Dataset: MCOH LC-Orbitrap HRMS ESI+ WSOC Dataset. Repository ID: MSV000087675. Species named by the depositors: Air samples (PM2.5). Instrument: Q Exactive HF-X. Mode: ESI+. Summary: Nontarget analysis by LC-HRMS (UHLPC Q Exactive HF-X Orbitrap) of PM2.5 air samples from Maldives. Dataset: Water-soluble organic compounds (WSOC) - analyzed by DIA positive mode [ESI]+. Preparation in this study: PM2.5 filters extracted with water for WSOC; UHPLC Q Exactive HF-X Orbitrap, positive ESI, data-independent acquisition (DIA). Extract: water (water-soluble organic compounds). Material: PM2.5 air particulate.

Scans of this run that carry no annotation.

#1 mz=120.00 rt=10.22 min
```
  (50.016 7)
  (51.023 8)
  (53.003 10)
  (53.039 13)
  (55.018 7)
  (55.055 100)
  (56.050 9)
  (57.070 7)
  (58.029 7)
  (58.065 11)
  (60.045 30)
  (65.039 17)
  (67.054 21)
  (69.034 6)
  (69.070 8)
  (73.065 41)
  (79.059 33)
  (81.077 24)
  (83.093 18)
  (91.059 30)
  (92.055 16)
  (93.074 7)
  (94.069 11)
  (95.053 14)
  (96.049 6)
  (100.079 14)
  (105.046 8)
  (105.071 9)
```

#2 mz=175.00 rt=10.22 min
```
  (53.039 5)
  (55.055 26)
  (56.050 7)
  (65.039 2)
  (79.059 6)
  (81.077 18)
  (83.093 30)
  (84.096 2)
  (91.059 2)
  (95.053 2)
  (97.068 3)
  (98.100 100)
  (99.084 5)
  (99.103 6)
  (100.115 3)
  (116.107 32)
  (117.110 2)
  (138.128 4)
```

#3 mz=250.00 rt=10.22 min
```
  (53.039 4)
  (55.055 28)
  (56.050 5)
  (79.059 11)
  (81.077 16)
  (83.093 16)
  (98.100 100)
  (99.103 6)
  (180.175 16)
  (181.178 2)
  (196.064 45)
  (197.067 3)
  (198.185 12)
```

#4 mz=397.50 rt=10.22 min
```
  (55.055 13)
  (56.050 3)
  (59.061 83)
  (79.059 4)
  (81.077 14)
  (83.093 9)
  (91.059 2)
  (98.100 27)
  (100.116 3)
  (116.107 4)
  (180.175 19)
  (181.178 2)
  (196.170 2)
  (198.185 100)
  (199.189 13)
  (278.142 12)
```

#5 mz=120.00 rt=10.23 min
```
  (50.016 6)
  (51.023 8)
  (53.003 10)
  (53.039 14)
  (55.018 7)
  (55.055 100)
  (56.050 8)
  (57.070 7)
  (58.029 6)
  (58.065 12)
  (59.073 6)
  (60.045 30)
  (62.929 6)
  (65.039 18)
  (67.054 23)
  (69.070 9)
  (73.065 32)
  (79.059 32)
  (81.077 23)
  (83.093 18)
  (91.059 29)
  (92.055 17)
  (93.074 8)
  (94.069 10)
  (95.053 14)
  (100.079 14)
  (105.046 9)
  (105.071 9)
```

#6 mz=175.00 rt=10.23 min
```
  (53.039 5)
  (55.055 26)
  (56.050 7)
  (65.039 2)
  (73.076 2)
  (77.041 2)
  (79.059 6)
  (81.077 18)
  (83.093 33)
  (84.096 2)
  (91.059 2)
  (93.074 2)
  (95.053 2)
  (97.068 3)
  (98.100 100)
  (99.084 5)
  (99.103 6)
  (100.116 4)
  (116.107 32)
  (138.128 5)
```

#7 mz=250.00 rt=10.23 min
```
  (53.039 4)
  (55.055 27)
  (56.050 4)
  (79.059 9)
  (81.077 15)
  (83.093 16)
  (98.100 100)
  (99.103 6)
  (180.175 17)
  (181.178 2)
  (196.064 47)
  (197.068 3)
  (198.185 11)
```

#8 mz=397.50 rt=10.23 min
```
  (55.055 13)
  (56.050 4)
  (59.061 100)
  (60.064 2)
  (79.059 4)
  (81.077 13)
  (83.093 9)
  (91.059 3)
  (98.100 25)
  (100.116 4)
  (116.107 3)
  (180.175 19)
  (181.178 2)
  (196.170 2)
  (198.185 81)
  (199.189 11)
  (278.142 12)
```

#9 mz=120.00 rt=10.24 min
```
  (51.023 6)
  (53.003 9)
  (53.039 14)
  (55.018 8)
  (55.055 100)
  (56.050 8)
  (57.070 7)
  (58.029 6)
  (58.065 15)
  (59.073 7)
  (60.045 28)
  (62.929 8)
  (65.039 19)
  (67.054 21)
  (69.070 10)
  (73.065 28)
  (79.059 30)
  (81.077 22)
  (83.093 20)
  (91.059 30)
  (92.055 20)
  (93.074 8)
  (94.069 10)
  (95.053 12)
  (100.079 12)
  (105.046 9)
  (105.071 9)
  (118.086 7)
```

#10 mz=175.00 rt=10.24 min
```
  (51.023 2)
  (53.039 6)
  (55.055 28)
  (56.050 8)
  (65.039 3)
  (67.054 2)
  (73.076 3)
  (77.041 2)
  (79.059 6)
  (81.077 19)
  (83.093 32)
  (84.096 2)
  (91.059 3)
  (95.054 3)
  (97.068 4)
  (98.100 100)
  (99.084 5)
  (99.103 7)
  (100.116 4)
  (107.087 2)
  (116.107 32)
  (117.110 2)
  (138.128 5)
```

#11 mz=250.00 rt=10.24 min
```
  (53.039 5)
  (55.055 29)
  (56.050 5)
  (79.059 11)
  (81.077 16)
  (83.093 17)
  (98.100 100)
  (99.103 7)
  (180.175 16)
  (181.178 2)
  (196.064 45)
  (197.068 3)
  (198.185 12)
```

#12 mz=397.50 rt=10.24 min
```
  (55.055 12)
  (56.050 3)
  (59.061 100)
  (60.064 2)
  (79.059 4)
  (81.077 11)
  (83.093 7)
  (91.059 3)
  (98.100 18)
  (100.116 4)
  (116.107 2)
  (180.175 17)
  (181.178 2)
  (196.170 3)
  (198.185 59)
  (199.189 8)
  (278.142 10)
```

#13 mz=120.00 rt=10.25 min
```
  (50.016 7)
  (51.023 8)
  (53.003 11)
  (53.039 13)
  (55.018 7)
  (55.055 100)
  (56.050 7)
  (57.070 8)
  (58.029 7)
  (58.065 17)
  (59.073 7)
  (60.045 27)
  (65.039 17)
  (67.054 19)
  (69.070 9)
  (73.065 24)
  (79.059 30)
  (81.077 20)
  (83.093 20)
  (91.059 28)
  (92.055 23)
  (94.069 10)
  (95.054 14)
  (95.090 6)
  (100.079 14)
  (105.046 8)
  (105.071 8)
  (118.086 6)
```

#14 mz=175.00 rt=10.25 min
```
  (51.023 2)
  (53.039 6)
  (55.055 30)
  (56.050 8)
  (65.039 3)
  (67.054 2)
  (73.076 3)
  (77.041 3)
  (79.059 7)
  (81.077 21)
  (83.093 34)
  (84.096 2)
  (91.059 4)
  (93.074 3)
  (95.053 3)
  (97.068 5)
  (98.100 100)
  (99.084 5)
  (99.103 7)
  (100.116 4)
  (105.071 2)
  (107.087 3)
  (116.107 32)
  (117.110 2)
  (138.128 6)
```

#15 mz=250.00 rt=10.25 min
```
  (53.039 4)
  (55.055 27)
  (56.050 4)
  (79.059 10)
  (81.077 16)
  (83.093 16)
  (91.059 3)
  (98.100 100)
  (99.103 7)
  (180.175 15)
  (181.178 2)
  (196.064 46)
  (197.068 3)
  (198.185 11)
```

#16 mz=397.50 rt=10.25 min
```
  (55.055 10)
  (56.050 3)
  (59.061 100)
  (60.064 2)
  (79.059 4)
  (81.077 10)
  (83.093 6)
  (91.059 3)
  (98.100 14)
  (100.116 4)
  (180.175 16)
  (181.178 2)
  (196.170 3)
  (198.185 43)
  (199.189 6)
  (278.142 10)
```

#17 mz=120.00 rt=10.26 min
```
  (50.015 7)
  (51.023 8)
  (53.003 8)
  (53.039 13)
  (55.018 7)
  (55.055 100)
  (56.050 8)
  (57.070 7)
  (58.029 6)
  (58.065 21)
  (59.073 9)
  (60.045 26)
  (65.039 18)
  (67.054 21)
  (69.070 11)
  (73.065 20)
  (79.059 26)
  (81.077 18)
  (83.093 17)
  (91.059 26)
  (92.055 22)
  (93.074 7)
  (94.069 8)
  (95.053 13)
  (100.079 12)
  (105.046 8)
  (105.071 8)
  (118.086 6)
```

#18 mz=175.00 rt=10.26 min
```
  (51.023 2)
  (53.003 2)
  (53.039 6)
  (55.055 28)
  (56.050 8)
  (65.039 4)
  (67.054 3)
  (73.076 4)
  (77.041 3)
  (79.059 7)
  (81.077 19)
  (83.093 35)
  (84.096 2)
  (91.059 5)
  (93.074 3)
  (95.053 4)
  (95.090 2)
  (97.068 6)
  (98.100 100)
  (99.084 5)
  (99.103 6)
  (100.115 4)
  (105.071 3)
  (107.087 2)
  (109.065 2)
  (116.107 31)
  (138.128 7)
```

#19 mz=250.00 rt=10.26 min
```
  (53.039 5)
  (55.055 29)
  (56.050 5)
  (59.061 3)
  (65.039 3)
  (77.041 2)
  (79.059 11)
  (81.077 18)
  (83.093 16)
  (91.059 3)
  (95.053 3)
  (98.100 100)
  (99.103 7)
  (180.175 17)
  (192.175 3)
  (196.064 46)
  (197.068 3)
  (198.059 2)
  (198.185 11)
```

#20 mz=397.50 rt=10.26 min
```
  (55.055 10)
  (56.050 3)
  (59.061 100)
  (60.064 2)
  (79.059 5)
  (81.077 9)
  (83.093 5)
  (91.059 3)
  (98.100 12)
  (100.115 5)
  (180.175 16)
  (181.178 2)
  (196.170 3)
  (198.185 36)
  (199.189 4)
  (278.142 10)
  (314.232 3)
```

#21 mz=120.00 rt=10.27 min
```
  (50.016 7)
  (51.023 7)
  (53.003 9)
  (53.039 12)
  (55.018 7)
  (55.055 100)
  (56.050 7)
  (57.070 8)
  (58.065 23)
  (59.073 10)
  (60.045 27)
  (62.929 7)
  (65.039 17)
  (67.054 20)
  (69.070 12)
  (73.065 15)
  (79.059 26)
  (81.077 18)
  (83.093 18)
  (91.059 27)
  (92.055 26)
  (93.074 7)
  (94.069 8)
  (95.053 12)
  (100.079 12)
  (105.046 7)
  (105.071 7)
  (118.086 8)
```

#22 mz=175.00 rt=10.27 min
```
  (51.023 3)
  (53.039 6)
  (55.055 29)
  (56.050 8)
  (65.039 4)
  (67.054 3)
  (72.081 2)
  (73.076 5)
  (77.041 3)
  (79.059 8)
  (81.077 21)
  (83.093 36)
  (84.096 3)
  (91.059 4)
  (93.074 3)
  (95.053 4)
  (95.090 2)
  (97.068 5)
  (98.100 100)
  (99.084 5)
  (99.103 6)
  (100.115 4)
  (105.071 3)
  (107.087 3)
  (109.065 2)
  (116.107 31)
  (138.128 8)
  (138.993 2)
```

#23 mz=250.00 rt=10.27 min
```
  (53.039 5)
  (55.055 29)
  (56.050 5)
  (59.061 4)
  (65.039 3)
  (77.041 2)
  (79.059 12)
  (81.077 19)
  (83.093 17)
  (91.059 4)
  (95.053 3)
  (98.100 100)
  (99.103 7)
  (138.128 2)
  (180.175 17)
  (181.178 2)
  (192.175 3)
  (196.064 46)
  (197.067 3)
  (198.059 2)
  (198.185 11)
  (210.149 3)
```

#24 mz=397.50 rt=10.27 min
```
  (55.055 9)
  (56.050 3)
  (59.061 100)
  (60.064 2)
  (67.054 2)
  (79.059 4)
  (81.077 8)
  (83.093 4)
  (91.059 3)
  (98.100 9)
  (100.115 5)
  (180.175 13)
  (196.170 3)
  (198.185 27)
  (199.189 4)
  (278.142 8)
  (314.232 4)
```

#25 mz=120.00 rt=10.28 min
```
  (50.016 6)
  (51.023 7)
  (53.003 9)
  (53.039 13)
  (55.018 7)
  (55.055 100)
  (56.050 7)
  (57.070 8)
  (58.029 6)
  (58.065 27)
  (59.073 10)
  (60.045 26)
  (65.039 18)
  (67.054 21)
  (69.070 17)
  (73.065 14)
  (79.059 27)
  (81.077 21)
  (83.093 18)
  (91.059 29)
  (92.055 28)
  (93.074 6)
  (94.069 8)
  (95.053 12)
  (100.079 12)
  (105.046 8)
  (105.071 9)
  (118.086 8)
```

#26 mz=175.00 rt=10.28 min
```
  (53.039 5)
  (55.055 29)
  (56.050 6)
  (65.039 3)
  (67.054 2)
  (73.076 2)
  (77.041 2)
  (79.059 6)
  (81.077 22)
  (83.093 36)
  (84.096 2)
  (91.059 3)
  (95.053 3)
  (97.068 4)
  (98.100 100)
  (99.084 2)
  (99.103 7)
  (100.115 3)
  (116.107 33)
  (117.110 2)
  (138.128 4)
```

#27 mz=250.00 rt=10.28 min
```
  (53.039 7)
  (55.055 34)
  (56.050 6)
  (59.061 5)
  (65.039 4)
  (67.054 3)
  (77.041 3)
  (79.059 15)
  (81.077 22)
  (83.093 17)
  (91.059 6)
  (93.074 2)
  (95.054 4)
  (98.100 100)
  (99.048 2)
  (99.103 7)
  (105.046 2)
  (107.087 2)
  (115.054 3)
  (138.128 3)
  (180.175 17)
  (192.175 3)
  (196.064 45)
  (197.068 3)
  (198.185 11)
  (210.149 3)
```

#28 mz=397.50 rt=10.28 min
```
  (55.055 12)
  (56.050 3)
  (59.061 100)
  (60.064 2)
  (67.054 2)
  (79.059 5)
  (81.077 10)
  (83.093 6)
  (87.050 3)
  (91.059 4)
  (97.068 2)
  (98.100 13)
  (100.116 6)
  (138.128 3)
  (180.175 14)
  (196.170 3)
  (198.185 48)
  (199.189 7)
  (278.142 8)
  (314.232 7)
```

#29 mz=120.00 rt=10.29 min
```
  (50.016 6)
  (51.023 6)
  (53.003 9)
  (53.039 14)
  (55.018 7)
  (55.055 100)
  (56.050 8)
  (57.070 8)
  (58.029 6)
  (58.065 29)
  (59.073 12)
  (60.045 26)
  (65.039 17)
  (67.054 22)
  (69.070 19)
  (73.065 11)
  (79.059 27)
  (81.077 23)
  (83.093 18)
  (91.059 25)
  (92.055 20)
  (93.074 6)
  (94.069 7)
  (95.053 12)
  (100.079 13)
  (105.046 7)
  (105.071 8)
  (118.086 8)
```

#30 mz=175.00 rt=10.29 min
```
  (53.039 4)
  (55.055 25)
  (56.050 4)
  (79.059 4)
  (81.077 20)
  (83.093 34)
  (84.096 2)
  (98.100 100)
  (99.103 6)
  (100.116 3)
  (116.107 35)
  (117.110 2)
```
